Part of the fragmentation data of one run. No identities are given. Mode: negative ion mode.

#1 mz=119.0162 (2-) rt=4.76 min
64.419 649
69.917 591
72.912 565
83.192 805
83.197 729
83.241 597
83.274 631
83.521 666
86.369 999
87.104 681
122.498 678
133.779 980

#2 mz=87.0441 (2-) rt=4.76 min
52.429 13
54.131 16
58.941 19
67.663 13
70.621 14
70.626 15
70.703 18
73.645 15
73.669 13
77.950 21
87.044 999
96.470 18
101.264 18

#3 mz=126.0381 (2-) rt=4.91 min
54.128 24
70.684 24
73.721 24
73.834 27
77.020 27
77.078 25
80.418 26
80.423 25
80.484 29
92.390 26
101.876 24
121.788 33
126.039 999
133.671 44

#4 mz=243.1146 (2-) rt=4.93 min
59.013 6
79.957 9
95.951 9
96.959 159
243.115 999
300.371 5
345.140 7
389.271 5

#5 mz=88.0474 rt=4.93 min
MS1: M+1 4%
54.127 12
58.935 15
64.415 10
76.274 10
77.941 10
84.641 10
88.048 999

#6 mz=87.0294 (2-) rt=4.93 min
87.044 999

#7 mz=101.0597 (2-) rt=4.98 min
54.126 5
56.995 42
60.992 22
76.393 5
77.943 6
83.381 5
86.363 6
96.226 8
101.060 999
107.880 7

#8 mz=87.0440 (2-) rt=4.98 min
58.937 5
77.946 5
87.044 999

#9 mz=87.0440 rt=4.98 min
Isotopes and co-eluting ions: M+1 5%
77.085 6
77.102 6
87.044 999

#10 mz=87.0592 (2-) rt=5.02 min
80.384 999

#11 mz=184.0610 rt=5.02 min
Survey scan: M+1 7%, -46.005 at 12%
70.029 38
83.049 36
84.044 34
96.044 103
98.060 35
140.071 750
166.050 44
184.061 999

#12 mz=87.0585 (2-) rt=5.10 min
79.520 999

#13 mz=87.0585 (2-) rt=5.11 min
70.569 773
70.588 901
73.625 828
76.856 897
80.310 999
80.316 809
84.003 801
92.195 774
96.229 825

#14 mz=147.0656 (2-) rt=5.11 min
71.049 587
147.066 999
155.695 19

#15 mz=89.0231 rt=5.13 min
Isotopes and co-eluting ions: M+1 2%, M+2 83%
76.919 15
76.924 23
76.995 23
77.018 19
77.086 17
77.952 15
84.078 20
89.023 999

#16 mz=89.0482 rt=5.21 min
71.013 40
76.903 29
76.982 24
77.075 24
77.947 26
84.078 21
87.007 24
89.048 999

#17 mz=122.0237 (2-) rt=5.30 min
54.128 20
76.409 17
76.469 21
77.946 17
78.034 175
83.461 17
83.576 18
83.581 17
86.365 17
87.510 19
94.028 19
96.259 17
107.882 23
122.024 999

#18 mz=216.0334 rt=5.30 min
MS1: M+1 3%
79.956 222
80.964 247
200.003 21
201.010 574
216.034 999

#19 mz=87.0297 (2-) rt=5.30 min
87.044 999

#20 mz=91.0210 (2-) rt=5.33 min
59.966 119
74.990 999
75.961 52
91.021 176
93.000 701

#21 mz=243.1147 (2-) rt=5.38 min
59.013 12
79.956 16
95.951 10
96.959 143
243.115 999
300.372 7
345.138 14

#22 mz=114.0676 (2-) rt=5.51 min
71.012 588
76.365 256
77.950 164
83.461 198
83.622 159
83.672 182
85.028 575
87.416 159
87.480 246
112.039 208
121.798 158
127.075 999
133.890 195
184.517 172

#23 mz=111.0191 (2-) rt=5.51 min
58.940 34
70.702 36
73.676 48
76.916 50
76.941 39
83.931 34
84.066 37
84.072 32
92.269 43
101.726 41
101.733 34
107.887 38
111.019 999
121.795 35

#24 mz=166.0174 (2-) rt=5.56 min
79.956 453
80.964 26
138.055 18
166.018 999

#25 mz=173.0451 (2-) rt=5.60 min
57.033 13
59.013 12
73.028 59
83.049 26
85.029 63
87.008 49
99.044 13
101.060 11
107.887 9
111.044 107
129.055 113
133.524 11
155.035 181
173.045 999

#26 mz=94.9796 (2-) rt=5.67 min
76.969 999
94.980 401

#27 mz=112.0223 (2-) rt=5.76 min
54.129 16
70.511 12
73.260 11
73.579 12
76.751 13
76.816 15
77.945 14
80.167 13
80.202 15
83.886 18
101.563 13
107.885 17
112.023 999
118.867 11

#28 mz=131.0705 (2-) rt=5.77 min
57.033 79
71.049 289
85.065 792
87.081 38
107.872 25
113.060 112
129.055 34
131.071 999

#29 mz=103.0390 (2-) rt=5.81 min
57.034 712
85.028 26
101.023 26
103.039 999
107.878 23

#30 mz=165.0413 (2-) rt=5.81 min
65.997 16
80.964 107
93.033 7
107.877 6
108.019 147
119.050 8
121.065 23
122.036 6
126.030 61
133.659 7
149.009 17
155.902 7
165.041 999
184.191 6

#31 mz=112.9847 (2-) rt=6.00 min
68.995 999
112.984 45

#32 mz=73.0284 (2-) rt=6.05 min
73.028 999

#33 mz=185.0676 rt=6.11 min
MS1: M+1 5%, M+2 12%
59.024 31
98.011 158
113.035 153
125.035 248
142.062 999
185.064 54

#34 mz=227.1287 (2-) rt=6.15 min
165.128 85
183.139 999
209.118 81
227.129 879

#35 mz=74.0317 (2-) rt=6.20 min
74.032 999
76.838 6
77.946 6
86.368 5

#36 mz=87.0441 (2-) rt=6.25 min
54.129 9
77.944 12
87.044 999

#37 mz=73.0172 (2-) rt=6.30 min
73.029 999

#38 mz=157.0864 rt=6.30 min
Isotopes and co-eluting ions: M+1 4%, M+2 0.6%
133.829 6
157.087 999

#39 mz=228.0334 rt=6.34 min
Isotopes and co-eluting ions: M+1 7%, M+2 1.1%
58.995 76
86.990 58
96.044 81
122.060 288
124.039 73
125.030 99
126.055 126
138.055 273
150.055 999
151.063 123
156.048 624
184.044 919
184.142 189
228.034 288

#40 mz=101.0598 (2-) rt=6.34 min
53.149 22
53.295 22
56.995 149
60.992 101
73.813 26
76.827 24
77.048 27
77.948 31
80.562 23
86.368 32
88.158 22
96.230 30
101.060 999
107.883 25

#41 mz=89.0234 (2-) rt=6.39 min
58.933 16
71.013 28
73.914 17
74.147 17
77.387 20
77.749 14
77.940 21
80.628 18
84.586 18
86.362 23
87.007 18
89.023 999
101.569 19
107.875 24

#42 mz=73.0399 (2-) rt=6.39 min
73.029 999

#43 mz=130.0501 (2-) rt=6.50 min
88.039 999
130.050 120

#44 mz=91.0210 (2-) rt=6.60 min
59.966 116
74.990 999
75.961 39
91.021 166
93.000 675

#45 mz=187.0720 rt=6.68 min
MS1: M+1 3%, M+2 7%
73.040 107
84.044 49
87.007 12
98.011 24
127.050 24
130.087 371
143.118 303
144.066 59
156.109 13
169.062 12
187.073 999

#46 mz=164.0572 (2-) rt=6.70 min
58.940 6
64.419 5
72.008 15
83.517 6
106.028 171
120.045 12
120.053 13
121.051 65
147.031 43
147.045 82
149.034 54
164.057 999

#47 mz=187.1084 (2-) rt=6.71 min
73.040 113
84.044 68
88.060 14
98.011 40
130.087 416
143.118 373
144.066 90
187.108 999

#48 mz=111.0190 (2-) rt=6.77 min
58.941 17
70.071 19
76.296 16
79.678 17
79.730 22
83.385 21
83.391 22
83.396 17
87.260 22
87.314 17
100.903 17
107.357 16
107.890 17
111.019 999

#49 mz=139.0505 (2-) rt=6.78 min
70.536 648
70.558 722
73.568 609
76.687 606
76.826 999
80.249 605
80.282 684
80.370 635
83.929 636
86.366 607
101.622 616
133.359 866
155.545 995
155.558 761

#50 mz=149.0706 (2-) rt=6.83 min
58.942 71
77.201 72
77.274 76
77.279 86
80.736 88
80.741 84
80.748 86
80.753 65
86.372 69
92.695 70
107.505 82
107.889 77
149.071 999
156.047 76

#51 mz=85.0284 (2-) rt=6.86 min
54.128 81
55.018 999
57.033 779
58.494 83
58.938 76
59.041 67
70.600 100
76.847 87
76.870 109
80.298 81
80.327 100
85.028 821
96.227 87

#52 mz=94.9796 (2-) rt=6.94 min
76.969 999
94.980 430

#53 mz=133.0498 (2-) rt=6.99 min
59.013 564
69.033 240
70.699 156
73.029 862
77.211 141
80.683 147
84.465 146
85.028 482
86.364 134
96.228 194
101.448 137
121.792 175
131.034 195
133.050 999

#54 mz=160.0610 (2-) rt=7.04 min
57.033 53
59.012 59
70.029 162
72.044 92
74.024 999
88.039 134
98.024 253
98.060 96
116.035 377
116.049 62
160.061 360

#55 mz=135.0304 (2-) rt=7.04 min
65.013 91
66.008 30
92.024 676
135.031 999

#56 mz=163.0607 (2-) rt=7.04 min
59.013 70
73.028 41
75.008 105
84.131 16
87.008 43
115.039 59
133.050 528
145.050 78
155.818 17
163.061 999

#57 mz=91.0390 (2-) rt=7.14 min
58.005 38
59.013 729
59.966 99
71.013 50
72.992 52
74.990 999
75.961 49
89.023 43
91.039 32
93.000 689

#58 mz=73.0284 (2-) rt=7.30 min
54.124 7
58.932 5
70.692 6
70.777 5
73.029 999
76.900 5
86.358 6

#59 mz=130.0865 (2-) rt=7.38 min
76.656 5
76.687 6
83.822 5
107.881 5
121.786 5
130.087 999

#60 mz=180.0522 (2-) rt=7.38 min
66.009 65
77.123 10
79.017 13
92.012 13
92.025 59
120.007 25
122.022 67
135.030 259
137.046 48
163.026 156
165.029 36
180.052 999

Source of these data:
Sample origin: Homo sapiens
MS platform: Thermo Q Exactive HF hybrid Orbitrap
Run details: material: feces; clinical group: peanut allergic; allergic infant: Allergic 8 yrs; chromatography: HILIC; SeQuant ZIC-pHILIC (150 x 2.1 mm,5um)
Data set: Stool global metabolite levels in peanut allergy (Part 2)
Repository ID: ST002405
